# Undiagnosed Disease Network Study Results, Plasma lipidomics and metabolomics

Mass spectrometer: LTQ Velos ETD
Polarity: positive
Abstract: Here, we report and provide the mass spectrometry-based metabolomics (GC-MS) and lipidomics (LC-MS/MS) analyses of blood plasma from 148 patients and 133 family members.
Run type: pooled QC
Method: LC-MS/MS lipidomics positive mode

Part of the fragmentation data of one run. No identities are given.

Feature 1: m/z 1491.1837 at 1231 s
# +++ (> 33 %)
944.6698, 943.6691, 760.6498, 731.6624, 761.6243, 732.6578
# + (≤ 8 %)
775.6586, 774.6389, 745.6415

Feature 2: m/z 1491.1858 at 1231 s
# +++ (> 33 %)
943.6898, 760.6361, 731.6453
# + (≤ 8 %)
774.6626

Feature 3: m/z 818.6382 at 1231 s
# +++ (> 33 %)
760.6574
# ++ (8–33 %)
184.1652, 759.6846

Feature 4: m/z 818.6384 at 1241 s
# +++ (> 33 %)
760.6569
# ++ (8–33 %)
184.1392, 759.5246

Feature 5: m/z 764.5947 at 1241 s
# +++ (> 33 %)
184.0735, 186.0779, 185.0772
# ++ (8–33 %)
187.0814

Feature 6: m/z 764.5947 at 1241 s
# +++ (> 33 %)
184.0467, 186.0560, 185.0571
# ++ (8–33 %)
623.6444, 187.1116, 721.5989

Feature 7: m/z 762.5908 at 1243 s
# +++ (> 33 %)
184.0829
# ++ (8–33 %)
185.0728, 186.0804

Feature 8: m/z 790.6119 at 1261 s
# +++ (> 33 %)
184.0736, 186.0779, 185.0773
# ++ (8–33 %)
187.0815

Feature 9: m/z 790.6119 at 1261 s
# +++ (> 33 %)
184.0514, 185.0752, 186.0801
# + (≤ 8 %)
187.0630

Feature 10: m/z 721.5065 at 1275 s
# +++ (> 33 %)
184.0716
# ++ (8–33 %)
185.1154, 597.5963, 186.2108, 663.5716
# + (≤ 8 %)
419.3306, 533.3271, 591.3923, 255.1789

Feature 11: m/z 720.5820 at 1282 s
# +++ (> 33 %)
184.0785
# ++ (8–33 %)
185.0855, 186.0303
# + (≤ 8 %)
479.4513

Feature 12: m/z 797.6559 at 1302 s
# +++ (> 33 %)
184.0988
# ++ (8–33 %)
779.7745, 737.6508
# + (≤ 8 %)
755.6063, 738.6039, 185.0563

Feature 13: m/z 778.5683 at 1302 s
# +++ (> 33 %)
390.3259, 393.3388, 392.3466, 389.4334, 760.6740
# ++ (8–33 %)
394.3167, 386.3143, 387.2929, 385.2990, 759.6443
# + (≤ 8 %)
637.7247

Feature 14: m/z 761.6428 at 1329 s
# +++ (> 33 %)
184.0494
# ++ (8–33 %)
185.0480, 743.6816, 186.0558

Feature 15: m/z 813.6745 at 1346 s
# +++ (> 33 %)
184.0524
# ++ (8–33 %)
185.0528, 795.6953, 794.7420
# + (≤ 8 %)
186.1284

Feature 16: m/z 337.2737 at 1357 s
# +++ (> 33 %)
337.2716
# ++ (8–33 %)
263.2614, 245.2415
# + (≤ 8 %)
319.2611, 109.0981, 163.1723, 149.1459, 175.1857, 123.1409, 121.1402, 147.1195, 161.1974, 97.0845, 133.1613, 137.1053, 135.1441, 107.1172, 151.1700, 177.1912, 189.1569, 119.1057, 301.2192

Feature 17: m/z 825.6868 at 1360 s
# +++ (> 33 %)
184.0758
# ++ (8–33 %)
766.6832, 807.7754, 765.7298
# + (≤ 8 %)
796.4908, 795.5424

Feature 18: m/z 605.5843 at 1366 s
# +++ (> 33 %)
588.5546, 570.5936, 299.2819, 346.3441

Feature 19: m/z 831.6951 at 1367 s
# +++ (> 33 %)
184.0339, 813.7192
# ++ (8–33 %)
446.3542, 447.3483, 801.9593
# + (≤ 8 %)
772.6701, 386.3851

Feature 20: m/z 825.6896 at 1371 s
# +++ (> 33 %)
184.0734
# ++ (8–33 %)
807.7974, 766.7163
# + (≤ 8 %)
765.7898

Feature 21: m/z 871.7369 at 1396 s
# +++ (> 33 %)
688.6695, 812.6453, 813.7667
# ++ (8–33 %)
689.6545, 811.7783, 853.8845
# + (≤ 8 %)
686.5786, 854.7883, 835.8292, 633.5925, 819.8539, 573.4542, 862.2997, 855.8942, 782.3502

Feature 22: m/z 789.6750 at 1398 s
# +++ (> 33 %)
184.0379
# ++ (8–33 %)
185.0576, 770.7156, 771.7278

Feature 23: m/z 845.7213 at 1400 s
# +++ (> 33 %)
827.7246, 184.0790, 816.3538, 836.3553, 607.3725
# ++ (8–33 %)
662.5736, 809.7364, 460.3981, 787.7332, 461.5154, 817.6964, 630.7664, 715.5758, 677.3207, 786.6259, 635.5676
# + (≤ 8 %)
815.1917, 837.1267, 647.5185, 589.4683, 663.5340, 683.6496

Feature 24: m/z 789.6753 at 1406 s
# +++ (> 33 %)
184.0836
# ++ (8–33 %)
771.7802, 185.0614
# + (≤ 8 %)
770.7690, 186.0916

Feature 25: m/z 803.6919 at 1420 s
# +++ (> 33 %)
184.0452
# ++ (8–33 %)
185.0053, 785.7472, 784.8192
# + (≤ 8 %)
186.0331

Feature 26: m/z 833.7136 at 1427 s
# +++ (> 33 %)
184.0538, 804.4236
# ++ (8–33 %)
815.7890
# + (≤ 8 %)
774.6559

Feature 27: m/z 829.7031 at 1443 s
# +++ (> 33 %)
668.6837
# ++ (8–33 %)
184.0460, 787.6943, 812.7311
# + (≤ 8 %)
185.0769

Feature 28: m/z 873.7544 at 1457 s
# +++ (> 33 %)
184.0735
# ++ (8–33 %)
185.0767, 635.3891
# + (≤ 8 %)
690.5491, 782.0975, 186.0771, 778.9011, 849.6794, 835.9514, 270.2029, 238.2433, 445.5334, 145.0318

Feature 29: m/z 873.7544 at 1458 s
# +++ (> 33 %)
855.8292, 690.6572, 635.4220, 815.6813, 844.9246, 814.6775, 856.7773, 855.0480, 837.6681
# ++ (8–33 %)
838.7281, 690.0050, 634.4001, 691.5813, 749.6440, 184.0724, 843.7962, 743.4368, 865.1592, 615.4539, 489.2422, 717.6179, 785.7104

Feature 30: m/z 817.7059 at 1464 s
# +++ (> 33 %)
184.0861
# ++ (8–33 %)
799.7705, 185.0930, 186.0924

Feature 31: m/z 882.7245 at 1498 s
# +++ (> 33 %)
184.0219
# ++ (8–33 %)
823.7181, 599.6097, 185.0644, 864.8216, 822.7365, 863.8127
# + (≤ 8 %)
600.5401, 598.5966

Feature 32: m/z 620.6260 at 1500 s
# +++ (> 33 %)
265.2723, 264.2691
# ++ (8–33 %)
283.2831, 282.2797, 250.2536, 251.2569, 266.2747, 253.2726, 602.6220, 252.2707
# + (≤ 8 %)
354.3740, 601.6116, 620.6259, 269.2671, 284.2855, 355.3773

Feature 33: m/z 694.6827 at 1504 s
# +++ (> 33 %)
694.6725, 676.7199
# ++ (8–33 %)
309.3298, 677.6268, 636.6437
# + (≤ 8 %)
634.4800, 635.3689, 659.6169, 618.6541, 658.7097, 565.5532, 686.2137, 637.3779

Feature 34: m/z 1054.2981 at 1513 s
# +++ (> 33 %)
355.0706, 221.0849, 281.0514, 299.0619, 341.0180, 149.0451, 359.0285
# ++ (8–33 %)
415.0367, 225.0435, 429.0896, 239.0952, 184.0737, 285.0102, 400.9866
# + (≤ 8 %)
267.0004, 207.0322, 344.9764, 167.0554, 147.0654, 295.1012, 465.4930

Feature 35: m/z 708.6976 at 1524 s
# +++ (> 33 %)
650.5787, 632.6317, 663.4967, 690.5937
# ++ (8–33 %)
691.5289, 411.3555
# + (≤ 8 %)
648.4723, 662.4563, 673.6116, 672.9444, 651.7261, 607.4937, 311.2563, 523.5309, 664.3575, 579.3142, 341.3410

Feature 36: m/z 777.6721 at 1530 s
# +++ (> 33 %)
759.7111, 760.6805, 717.5220, 653.6565, 719.4714
# ++ (8–33 %)
571.4976, 654.7191, 551.5831, 758.7320, 647.4602, 521.3979, 703.4493, 652.7876, 718.3962, 741.2441, 572.5151, 591.5011, 577.0508, 519.3760, 578.6619, 734.3996, 589.2384

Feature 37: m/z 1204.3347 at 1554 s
# +++ (> 33 %)
429.0678, 355.1614, 430.1023, 503.1260, 431.0997, 281.0341
# ++ (8–33 %)
356.1494, 505.1613, 1187.4888, 504.0873, 1186.7388, 341.0660, 357.0854, 282.0327, 299.0565, 283.1060, 266.8871, 342.0558, 343.0936, 324.9839
# + (≤ 8 %)
1185.7279, 415.0752

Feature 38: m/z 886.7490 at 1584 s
# +++ (> 33 %)
575.5875, 869.8600
# ++ (8–33 %)
869.1567
# + (≤ 8 %)
851.8558, 613.5762

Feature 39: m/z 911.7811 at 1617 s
# +++ (> 33 %)
291.2289, 757.9126, 220.2478, 498.1686, 550.5258, 402.3405, 379.0689, 287.8148, 402.4910, 776.2307, 460.8948, 601.8278, 126.8488, 113.8482, 150.8385, 92.9181

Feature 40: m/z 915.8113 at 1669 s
# +++ (> 33 %)
897.8240, 898.8899, 633.6486
# ++ (8–33 %)
620.5936, 577.5067, 640.5897, 896.8030, 513.1948, 787.3229, 592.6832, 841.7264, 627.4951, 604.6862, 855.7554, 565.5955, 326.1722, 880.8061, 743.8082, 610.1163, 477.3823, 634.5240, 266.2888

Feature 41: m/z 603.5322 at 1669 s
# +++ (> 33 %)
265.2831, 319.3078, 320.3349, 339.3565, 321.3462
# ++ (8–33 %)
546.5756, 247.2859, 263.2837, 529.5775, 528.5975, 266.3090, 264.3073, 340.3800, 547.6539, 149.1772, 135.1454, 510.5269, 584.5831, 322.3582
# + (≤ 8 %)
163.1896, 338.3882, 151.1847

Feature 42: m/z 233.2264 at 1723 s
# +++ (> 33 %)
177.1454, 149.1237, 163.1239
# ++ (8–33 %)
123.1168, 121.0954, 109.1080, 95.0942, 135.1052, 137.1284, 151.1501, 81.0617, 107.0482
# + (≤ 8 %)
191.1318, 205.1473, 93.0626

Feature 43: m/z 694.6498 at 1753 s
# +++ (> 33 %)
694.6566, 397.4224, 327.2705
# ++ (8–33 %)
676.6196, 677.6700, 634.5317, 311.3273
# + (≤ 8 %)
635.4691, 607.4343, 685.8024, 609.1839, 636.5237, 637.3709, 618.5817, 659.6134, 565.5027

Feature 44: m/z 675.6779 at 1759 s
# +++ (> 33 %)
306.2504, 305.2390, 307.2699
# + (≤ 8 %)
657.5492, 370.4147

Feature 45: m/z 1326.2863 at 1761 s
# +++ (> 33 %)
673.7773, 1096.3195, 675.6780, 1267.1556, 1197.8260, 1082.8678, 987.4750, 1268.1404, 1263.7350, 1283.2190, 1291.0706, 502.3085, 1273.3198, 1310.5648
# ++ (8–33 %)
1133.0586, 1271.3302, 1209.2228, 1245.6353, 1253.3417, 594.9885, 967.0151, 845.6654

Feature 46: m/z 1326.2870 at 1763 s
# +++ (> 33 %)
1061.1265, 1151.3611, 367.2734, 1192.4375, 1242.4291, 1097.2710, 1284.5286, 1308.3618, 337.3411, 950.9196
# ++ (8–33 %)
1042.0562, 1044.2203, 1309.3119, 1248.2592, 674.7093, 892.9713, 672.9500, 819.7859

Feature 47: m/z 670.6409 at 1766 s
# +++ (> 33 %)
370.3256, 371.3467, 653.5336, 652.4795, 303.2468, 369.3358
# ++ (8–33 %)
635.3878, 611.4360, 583.4838, 523.8730, 610.4492, 612.4941, 540.3954, 555.5123, 634.5658, 557.1460, 283.3408, 584.4020, 567.5151, 454.2112, 285.1853, 413.2995

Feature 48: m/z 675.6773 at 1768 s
# +++ (> 33 %)
306.2420, 305.2559, 307.2593
# + (≤ 8 %)
370.3822

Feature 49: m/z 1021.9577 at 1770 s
# +++ (> 33 %)
370.3363, 369.3297, 739.7895, 653.6255, 652.6645, 738.7532
# ++ (8–33 %)
371.3362, 733.7017, 651.6703, 732.7062, 650.6044, 664.6620, 691.6687, 1004.0017, 690.6470, 744.7062, 663.8181, 699.7566, 665.6064, 719.7144, 698.7493, 759.7095

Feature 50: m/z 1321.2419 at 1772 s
# +++ (> 33 %)
1321.2253
# ++ (8–33 %)
1303.3082, 1247.6519, 1301.9501, 821.7804, 1304.0286, 1261.3917, 1277.1638, 1279.2308
# + (≤ 8 %)
1071.0176, 977.7958, 1283.1375, 1263.2916, 1161.1660, 796.6798, 834.5960, 1133.3617, 1255.1805, 792.1371, 1088.4241, 918.4237, 635.7585

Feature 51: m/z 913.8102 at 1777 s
# +++ (> 33 %)
628.5839, 630.5624, 627.6062
# ++ (8–33 %)
629.5893, 656.6101, 600.5549
# + (≤ 8 %)
599.5294, 655.6406, 606.6411

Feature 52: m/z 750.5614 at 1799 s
# +++ (> 33 %)
283.2642, 732.7544, 750.5524, 689.5329, 601.4102, 464.6793, 464.9525, 626.5724, 260.9420, 286.2585, 729.7949, 746.5892, 96.9384, 729.8440

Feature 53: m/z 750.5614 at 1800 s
# +++ (> 33 %)
732.7191, 690.4915, 692.4260, 733.6260
# ++ (8–33 %)
731.8011, 714.6241, 665.2621, 626.5903, 689.7045, 715.5368, 620.5308, 577.3529, 562.4153, 618.1343, 493.4409, 676.5126, 662.5099, 687.5038, 507.4509, 283.2923, 504.4614, 708.3447

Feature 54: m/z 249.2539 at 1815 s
# +++ (> 33 %)
132.1443
# ++ (8–33 %)
118.1188, 231.1350

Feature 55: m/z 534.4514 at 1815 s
# +++ (> 33 %)
474.8720
# ++ (8–33 %)
475.8749, 415.8593, 347.9232, 492.8822, 288.9094, 304.9050
# + (≤ 8 %)
322.9153, 493.8861, 317.9133, 300.9103, 431.8531, 433.8696, 133.0859

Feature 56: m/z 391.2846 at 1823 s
# +++ (> 33 %)
148.9818, 280.1485, 149.9743, 279.1455, 374.1434, 375.1745, 113.0488
# ++ (8–33 %)
167.0937, 262.1217, 71.0858, 332.1433, 261.1363, 168.0905
# + (≤ 8 %)
357.1647, 333.1891, 334.1191, 195.0175, 356.2961

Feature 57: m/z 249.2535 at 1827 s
# +++ (> 33 %)
132.1270
# ++ (8–33 %)
118.0847, 231.2180

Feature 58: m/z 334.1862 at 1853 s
# +++ (> 33 %)
317.1494, 316.2605, 215.1602
# ++ (8–33 %)
274.1631, 249.2251, 115.0881, 109.0862, 169.1422, 299.0458, 111.1022, 157.0679, 306.2042, 151.0696, 234.1285, 275.1437, 292.0610, 276.1198, 113.0792, 137.1195, 141.0587, 97.1115, 148.9505

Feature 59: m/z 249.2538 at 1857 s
# +++ (> 33 %)
132.1168
# ++ (8–33 %)
118.1227, 231.1261

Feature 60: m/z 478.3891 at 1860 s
# +++ (> 33 %)
461.2881, 460.4369, 419.2507
# ++ (8–33 %)
418.2574, 420.1536, 443.2315, 459.6766, 421.1656, 393.2478, 360.9020, 391.2000, 417.3422, 433.3328, 434.2906, 404.2587, 415.1327, 442.2641, 435.2743, 347.1923, 301.2300
# + (≤ 8 %)
349.3168, 405.3579

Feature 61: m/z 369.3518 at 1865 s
# +++ (> 33 %)
243.2428, 233.2252, 161.1658, 287.2865, 257.2512, 351.2293, 135.1187, 189.1708, 259.2237, 147.1413, 203.2262, 309.1820, 273.2666, 175.1571, 247.2270
# ++ (8–33 %)
219.2173, 327.1904, 229.2376, 215.1888, 205.2544, 281.1465, 217.2151

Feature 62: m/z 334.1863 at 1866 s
# +++ (> 33 %)
316.2214, 317.2304, 215.1448
# ++ (8–33 %)
276.1435, 274.1628, 169.1171, 115.1358, 171.1209, 257.2556, 101.0807, 105.0457, 249.0348, 167.1819, 306.2695, 298.2001, 141.0654, 299.2950, 275.0384
# + (≤ 8 %)
204.2136, 262.0872, 157.0853, 149.1435

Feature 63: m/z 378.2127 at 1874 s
# +++ (> 33 %)
99.0433, 97.0649, 360.2450, 115.0752, 123.0796, 173.1527, 364.8905, 360.3366, 360.3111
